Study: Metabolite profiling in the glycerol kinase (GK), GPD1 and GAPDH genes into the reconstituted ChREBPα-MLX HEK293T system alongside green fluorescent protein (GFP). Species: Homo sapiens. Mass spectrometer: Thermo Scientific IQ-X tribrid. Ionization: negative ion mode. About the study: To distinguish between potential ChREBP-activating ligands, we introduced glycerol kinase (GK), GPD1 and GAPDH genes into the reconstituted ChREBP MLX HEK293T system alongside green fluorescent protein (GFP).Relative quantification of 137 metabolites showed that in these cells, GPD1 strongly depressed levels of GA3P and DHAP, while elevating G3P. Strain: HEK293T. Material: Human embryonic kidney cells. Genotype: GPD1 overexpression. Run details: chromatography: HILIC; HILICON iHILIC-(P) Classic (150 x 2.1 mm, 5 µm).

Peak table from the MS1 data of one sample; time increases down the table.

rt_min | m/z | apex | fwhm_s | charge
4.24 | 247.093 | 4.4e4 | 9 | -
4.24 | 328.045 | 3.8e4 | 9 | -
4.24 | 224.093 | 3.3e4 | 10 | -
4.24 | 485.192 | 2.7e4 | 9 | -
4.24 | 103.015 | 2.6e4 | 7 | -
4.24 | 374.120 | 2.6e4 | 7 | -
4.24 | 93.035 | 2.1e4 | 9 | -
4.24 | 100.040 | 1.3e4 | 10 | -
4.27 | 176.002 | 1.1e5 | 9 | -
4.27 | 253.050 | 6.4e4 | 7 | -
4.27 | 165.991 | 6.3e4 | 39 | -
4.27 | 128.052 | 2.4e4 | 9 | -
4.27 | 201.113 | 2.3e4 | 12 | -
4.27 | 330.130 | 2.1e4 | 26 | -
4.27 | 245.078 | 1.6e4 | 12 | -
4.29 | 208.028 | 4.3e4 | 9 | -
4.29 | 173.082 | 4.3e4 | 7 | -
4.29 | 296.100 | 1.6e4 | 9 | -
4.29 | 202.108 | 1.4e4 | 25 | -
4.32 | 560.212 | 6.3e4 | 9 | 1
4.34 | 189.040 | 1.7e5 | 15 | 1
4.34 | 540.204 | 2.7e4 | 6 | -
4.34 | 384.081 | 1.7e4 | 9 | -
4.34 | 360.071 | 1.6e4 | 9 | -
4.34 | 368.107 | 1.2e4 | 6 | -
4.37 | 199.072 | 6.4e4 | 10 | 1
4.37 | 196.073 | 3.6e4 | 15 | -
4.37 | 435.173 | 2.5e4 | 6 | -
4.37 | 218.080 | 1.8e4 | 10 | -
4.37 | 250.108 | 1.4e4 | 12 | -
4.37 | 477.164 | 1.4e4 | 9 | -
4.37 | 173.093 | 1.3e4 | 9 | -
4.39 | 493.137 | 2.3e4 | 9 | -
4.42 | 301.085 | 1.0e5 | 7 | -
4.42 | 244.063 | 6.1e4 | 9 | 1
4.42 | 75.009 | 5.0e4 | 15 | -
4.42 | 313.044 | 3.4e4 | 7 | -
4.42 | 230.048 | 3.3e4 | 7 | -
4.42 | 422.100 | 2.4e4 | 7 | -
4.42 | 297.070 | 2.1e4 | 9 | -
4.44 | 84.045 | 9.6e4 | 12 | 1
4.44 | 72.045 | 7.2e4 | 9 | -
4.44 | 300.088 | 2.4e4 | 7 | 1
4.44 | 243.067 | 1.5e4 | 10 | -
4.46 | 173.057 | 5.2e4 | 9 | -
4.46 | 144.103 | 1.8e4 | 12 | -
4.49 | 128.029 | 1.4e5 | 10 | -
4.49 | 218.103 | 1.4e5 | 10 | 1
4.49 | 192.067 | 6.4e4 | 10 | -
4.49 | 304.084 | 5.9e4 | 9 | -
4.49 | 692.321 | 5.6e4 | 12 | 1
4.49 | 72.009 | 4.4e4 | 7 | -
4.49 | 193.072 | 3.9e4 | 10 | -
4.49 | 277.123 | 1.7e4 | 9 | -
4.49 | 302.069 | 1.6e4 | 7 | -
4.49 | 321.109 | 1.6e4 | 9 | -
4.49 | 303.088 | 1.4e4 | 9 | -
4.51 | 192.034 | 1.9e5 | 9 | 1
4.51 | 128.030 | 1.4e5 | 13 | -
4.51 | 190.072 | 5.9e4 | 10 | -
4.51 | 165.069 | 4.2e4 | 9 | -
4.51 | 73.029 | 4.1e4 | 10 | -
4.51 | 247.063 | 2.7e4 | 10 | -
4.51 | 307.084 | 2.0e4 | 7 | -
4.51 | 129.019 | 2.0e4 | 24 | -
4.51 | 113.025 | 1.5e4 | 12 | -
4.51 | 166.018 | 1.3e4 | 16 | -
4.51 | 231.087 | 1.3e4 | 9 | -
4.54 | 139.051 | 7.1e4 | 7 | -
4.54 | 185.057 | 4.0e4 | 7 | -
4.54 | 271.960 | 3.1e4 | 9 | -
4.54 | 273.958 | 2.9e4 | 9 | -
4.54 | 96.977 | 2.0e4 | 7 | -
4.54 | 169.062 | 1.3e4 | 6 | -
4.56 | 297.009 | 1.9e5 | 21 | 1
4.56 | 142.917 | 5.1e4 | 13 | -
4.56 | 266.998 | 4.7e4 | 7 | -
4.56 | 140.919 | 4.2e4 | 16 | -
4.56 | 268.996 | 4.0e4 | 7 | -
4.56 | 283.068 | 2.3e4 | 9 | -
4.56 | 209.959 | 2.0e4 | 13 | -
4.56 | 207.961 | 1.8e4 | 12 | -
4.56 | 425.171 | 1.8e4 | 9 | -
4.56 | 180.842 | 1.6e4 | 12 | -
4.56 | 239.059 | 1.3e4 | 7 | -
4.59 | 225.972 | 4.5e4 | 24 | 1
4.64 | 113.061 | 1.8e4 | 8 | -
4.69 | 282.993 | 1.2e5 | 8 | 1
4.69 | 173.057 | 8.4e4 | 9 | 1
4.69 | 237.086 | 7.0e4 | 18 | -
4.69 | 441.166 | 5.7e4 | 11 | 1
4.69 | 310.096 | 2.3e4 | 9 | -
4.69 | 135.066 | 1.7e4 | 9 | -
4.71 | 157.025 | 1.4e5 | 9 | -
4.71 | 113.036 | 6.3e4 | 11 | -
4.71 | 176.072 | 2.4e4 | 11 | -
4.74 | 76.970 | 1.1e5 | 11 | -
4.76 | 275.047 | 3.2e4 | 26 | -
4.76 | 155.046 | 2.4e4 | 11 | -
4.79 | 259.073 | 2.0e4 | 29 | 1
4.82 | 116.960 | 4.5e4 | 35 | -
4.82 | 514.673 | 3.3e4 | 9 | 2
4.82 | 170.997 | 2.7e4 | 18 | -
4.82 | 89.020 | 1.6e4 | 23 | -
4.82 | 278.124 | 1.4e4 | 11 | -
4.82 | 159.066 | 1.2e4 | 9 | -
4.84 | 166.054 | 8.6e4 | 38 | 1
4.84 | 254.698 | 1.8e4 | 15 | 3
4.84 | 411.056 | 1.4e4 | 21 | -
4.87 | 140.996 | 4.7e4 | 44 | -
4.87 | 501.665 | 2.7e4 | 11 | 2
4.87 | 320.092 | 2.6e4 | 12 | -
4.87 | 96.977 | 2.2e4 | 41 | -
4.89 | 165.019 | 3.0e4 | 80 | -
4.89 | 184.002 | 1.4e4 | 20 | -
4.92 | 194.906 | 1.5e4 | 14 | -
4.94 | 171.066 | 3.9e4 | 20 | -
4.97 | 152.996 | 1.3e5 | 12 | 1
4.97 | 166.018 | 1.3e4 | 17 | -
5.00 | 158.082 | 1.2e5 | 11 | 1
5.00 | 389.125 | 1.0e5 | 8 | 1
5.00 | 487.649 | 2.5e4 | 9 | 2
5.00 | 217.095 | 1.4e4 | 35 | -
5.02 | 101.024 | 8.9e4 | 9 | -
5.02 | 87.009 | 7.0e4 | 9 | -
5.02 | 225.024 | 3.3e4 | 8 | -
5.02 | 71.014 | 2.3e4 | 9 | -
5.05 | 267.073 | 5.5e4 | 9 | 1
5.05 | 146.039 | 4.3e4 | 26 | -
5.05 | 146.041 | 3.8e4 | 17 | -
5.05 | 152.023 | 2.4e4 | 12 | -
5.05 | 311.024 | 2.2e4 | 11 | -
5.05 | 295.050 | 1.9e4 | 9 | -
5.05 | 108.020 | 1.8e4 | 11 | -
5.07 | 116.072 | 2.2e5 | 9 | 1
5.07 | 96.970 | 1.9e5 | 6 | -
5.07 | 146.049 | 8.5e4 | 20 | 1
5.07 | 269.054 | 3.6e4 | 9 | 1
5.07 | 151.029 | 2.1e4 | 9 | -
5.07 | 151.032 | 1.8e4 | 12 | -
5.10 | 298.079 | 4.6e4 | 14 | 1
5.10 | 178.072 | 3.7e4 | 9 | -
5.10 | 152.048 | 2.9e4 | 8 | -
5.10 | 146.055 | 2.5e4 | 20 | -
5.10 | 301.085 | 1.5e4 | 12 | -
5.15 | 147.043 | 1.6e4 | 28 | -
5.17 | 146.051 | 7.9e4 | 12 | 1
5.17 | 84.045 | 4.4e4 | 9 | -
5.17 | 202.108 | 1.7e4 | 12 | -
5.17 | 644.317 | 1.3e4 | 6 | -
5.20 | 134.074 | 5.1e4 | 9 | -
5.20 | 136.071 | 1.7e4 | 9 | -
5.20 | 273.145 | 1.4e4 | 9 | -
5.20 | 178.064 | 1.4e4 | 9 | -
5.22 | 233.078 | 1.1e5 | 17 | 1
5.22 | 190.072 | 8.2e4 | 21 | -
5.22 | 196.073 | 7.5e4 | 12 | 1
5.22 | 228.010 | 2.2e4 | 20 | -
5.22 | 322.077 | 1.9e4 | 20 | -
5.22 | 406.183 | 1.3e4 | 17 | -
5.25 | 184.098 | 1.7e5 | 8 | 1
5.25 | 256.094 | 5.0e4 | 15 | 1
5.25 | 219.106 | 2.8e4 | 21 | -
5.25 | 171.831 | 2.7e4 | 12 | -
5.25 | 224.023 | 1.8e4 | 9 | -
5.25 | 121.041 | 1.7e4 | 24 | -
5.25 | 343.097 | 1.3e4 | 18 | -
5.27 | 158.082 | 7.2e4 | 11 | -
5.27 | 169.834 | 5.2e4 | 12 | -
5.27 | 167.836 | 4.6e4 | 11 | -
5.27 | 685.200 | 1.6e4 | 8 | -
5.27 | 304.063 | 1.4e4 | 8 | -
5.27 | 95.061 | 1.3e4 | 12 | -
5.30 | 130.094 | 4.3e4 | 15 | -
5.30 | 195.044 | 4.0e4 | 14 | -
5.30 | 266.089 | 3.8e4 | 9 | -
5.30 | 302.066 | 3.6e4 | 9 | -
5.30 | 130.099 | 1.4e4 | 11 | -
5.32 | 321.109 | 6.4e4 | 9 | -
5.32 | 275.104 | 3.5e4 | 9 | 1
5.32 | 199.038 | 1.7e4 | 12 | -
5.32 | 244.094 | 1.6e4 | 14 | -
5.35 | 159.077 | 6.3e4 | 12 | -
5.35 | 293.114 | 5.2e4 | 11 | 1
5.35 | 194.906 | 1.9e4 | 26 | -
5.35 | 252.088 | 1.9e4 | 18 | -
5.35 | 327.102 | 1.5e4 | 8 | -
5.38 | 215.033 | 1.5e5 | 23 | 1
5.38 | 241.119 | 5.1e4 | 17 | 1
5.38 | 274.104 | 4.3e4 | 18 | -
5.38 | 100.040 | 4.2e4 | 14 | -
5.38 | 120.012 | 4.0e4 | 27 | -
5.38 | 163.018 | 3.6e4 | 24 | -
5.38 | 364.151 | 2.7e4 | 9 | 1
5.38 | 87.045 | 2.2e4 | 12 | -
5.38 | 361.007 | 1.6e4 | 14 | -
5.38 | 220.065 | 1.4e4 | 17 | -
5.38 | 166.018 | 1.4e4 | 30 | -
5.38 | 288.120 | 1.3e4 | 11 | -
5.38 | 307.130 | 1.3e4 | 9 | -
